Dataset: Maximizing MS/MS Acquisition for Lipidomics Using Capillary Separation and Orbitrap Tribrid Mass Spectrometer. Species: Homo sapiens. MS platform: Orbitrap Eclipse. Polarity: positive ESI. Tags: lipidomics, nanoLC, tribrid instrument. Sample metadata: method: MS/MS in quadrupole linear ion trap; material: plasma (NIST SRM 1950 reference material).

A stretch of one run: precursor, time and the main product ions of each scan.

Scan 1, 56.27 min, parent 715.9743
ms2 = [(356.7661,41),(383.8290,7),(384.7921,82),(398.9330,9),(399.9250,14),(400.7060,15),(401.0910,6),(425.7411,10),(426.8240,92),(440.7550,7),(441.7380,29),(442.1660,10),(467.7961,7),(468.8930,61),(479.8070,8),(481.8350,5),(483.9010,36),(493.7340,8),(496.0270,6),(499.9201,5),(510.9410,100),(511.8050,6),(514.7840,51),(515.8340,12),(521.6250,9),(522.0230,9),(536.8710,9),(537.9531,6),(542.7780,23),(543.1450,19),(564.0081,16),(564.9140,14),(578.9120,41),(591.9420,20),(605.9221,50),(715.9791,21)]

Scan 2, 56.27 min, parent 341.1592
ms2 = [(54.9671,11),(56.9991,11),(71.0471,7),(73.0260,58),(81.1161,4),(85.1070,5),(91.0240,59),(94.9891,4),(99.0051,100),(325.0110,27)]

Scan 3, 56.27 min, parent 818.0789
ms2 = [(184.0020,9),(334.7480,8),(354.8640,6),(383.2361,10),(383.8311,7),(384.6870,20),(385.0500,17),(387.0560,6),(399.7081,7),(400.4450,11),(400.8470,27),(410.7520,6),(414.7381,6),(429.0790,9),(442.7471,13),(468.1180,9),(468.9300,42),(477.9980,7),(480.0031,12),(483.9761,12),(484.8061,14),(510.8900,40),(518.5081,11),(523.7190,6),(525.8590,20),(526.4131,7),(526.8621,9),(552.9740,100),(579.9061,7),(584.7020,7),(585.0340,12),(594.8210,6),(654.3481,7),(740.1240,11),(757.8641,20),(759.2681,8)]

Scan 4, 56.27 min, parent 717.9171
ms2 = [(184.0421,12),(356.8960,10),(384.9680,11),(386.7770,90),(400.8570,17),(402.9410,9),(412.6711,12),(414.6550,13),(426.7701,13),(427.8760,24),(428.9370,100),(442.9850,14),(443.6870,47),(469.7640,21),(470.9231,83),(484.8080,11),(485.7150,37),(486.1130,22),(495.9081,21),(497.9091,20),(498.8280,19),(511.7940,22),(512.8920,83),(513.4030,10),(516.8660,46),(517.7750,15),(521.6910,10),(523.9530,65),(538.8701,25),(544.8561,44),(551.7031,12),(565.9180,48),(566.8781,27),(580.9500,69),(593.9670,28),(607.9250,71)]

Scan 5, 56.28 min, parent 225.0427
ms2 = [(54.9501,100),(72.9950,17),(83.0711,46)]

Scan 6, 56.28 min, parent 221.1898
ms2 = [(57.0630,7),(73.0201,100),(91.0130,98),(95.0930,8),(137.0760,7),(161.0240,6),(164.9711,6),(178.9771,9)]

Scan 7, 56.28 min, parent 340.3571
ms2 = [(57.0281,100),(58.0030,15),(59.0180,16),(68.9331,37),(71.0251,25),(82.9950,33),(85.1100,17),(94.9560,14),(97.0530,19),(98.0940,16),(100.0810,56),(102.1010,21),(107.0611,18),(109.1351,16),(111.1050,21),(112.0930,15),(121.1291,23),(121.9661,19),(123.0140,23),(128.1160,17),(129.1350,14),(137.1440,20),(147.1250,15),(150.9821,15),(165.1320,21),(182.1210,24),(209.0861,20),(210.0730,38),(213.2401,32),(221.1250,27),(227.2310,22),(238.0650,14),(248.9310,20),(267.2391,29),(277.3480,14),(323.3170,23)]

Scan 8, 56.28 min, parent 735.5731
ms2 = [(184.1190,100),(185.1510,37),(414.7501,4),(699.7030,5)]

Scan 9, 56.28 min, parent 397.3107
ms2 = [(56.9340,88),(71.0740,31),(81.0620,51),(85.0630,67),(95.0981,81),(97.0470,44),(100.9040,33),(101.9650,77),(103.0871,40),(109.1230,40),(111.0440,37),(113.1301,36),(119.0930,47),(121.0411,39),(150.9920,36),(177.0400,31),(203.2100,43),(226.8020,46),(227.1610,57),(245.2361,100),(273.1150,35),(284.7941,29),(285.1100,35),(291.0210,43),(293.2431,38),(301.1980,29),(319.1180,33),(329.2960,37),(337.1561,70),(343.3220,40),(355.3230,74),(355.6750,83),(356.1940,36),(369.0950,45),(369.9400,67),(379.0910,40)]

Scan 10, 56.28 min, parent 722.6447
ms2 = [(73.9810,100),(83.0271,21),(90.9940,11),(109.0941,9),(146.9020,49),(176.7970,8),(179.0180,7),(185.0440,7),(214.8981,7),(241.0410,7),(251.2140,6),(298.2750,8),(333.3190,11),(348.8070,6),(354.4160,8),(389.4241,7),(397.3140,12),(432.4010,9),(465.1210,9),(484.4380,23),(530.2250,6),(533.0421,13),(542.3591,12),(556.8361,7),(576.5261,25),(580.4920,7),(585.3680,8),(597.4921,17),(598.5510,63),(603.5410,7),(608.1180,7),(629.1580,6),(650.2820,10),(651.2310,6),(662.2180,9),(704.6070,13)]

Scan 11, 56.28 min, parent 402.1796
ms2 = [(56.9240,41),(69.0111,22),(71.0350,52),(81.0390,41),(99.0401,33),(102.0480,28),(122.9741,17),(149.0350,79),(149.9611,17),(151.1081,19),(167.2081,19),(201.9831,41),(221.0590,18),(222.1750,26),(222.9221,32),(224.2560,19),(225.0150,31),(226.0190,45),(226.9210,40),(227.2460,30),(228.0680,61),(238.9790,18),(239.9911,22),(241.1360,61),(241.9851,31),(284.8441,30),(298.0390,100),(300.0981,26),(301.1290,22),(301.8540,30),(302.2120,28),(315.9160,17),(323.1281,17),(363.1250,39),(387.2780,30),(390.9780,19)]

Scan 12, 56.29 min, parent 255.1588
ms2 = [(54.9341,26),(56.9410,100),(66.9580,12),(69.0380,67),(71.0830,24),(81.0001,16),(83.1200,55),(84.9910,21),(88.0570,14),(95.1250,28),(97.1060,46),(98.9810,22),(107.0580,13),(109.0220,28),(111.0650,29),(114.1060,17),(121.1151,18),(123.0810,19),(125.1120,30),(131.0840,16),(135.0341,17),(137.0690,15),(139.1711,9),(142.0130,24),(143.0881,10),(150.9530,12),(152.9800,11),(156.8950,11),(166.8661,9),(171.0561,16),(181.1270,14),(195.1151,31),(199.1170,26),(209.1601,9),(213.0750,18),(219.0540,14)]
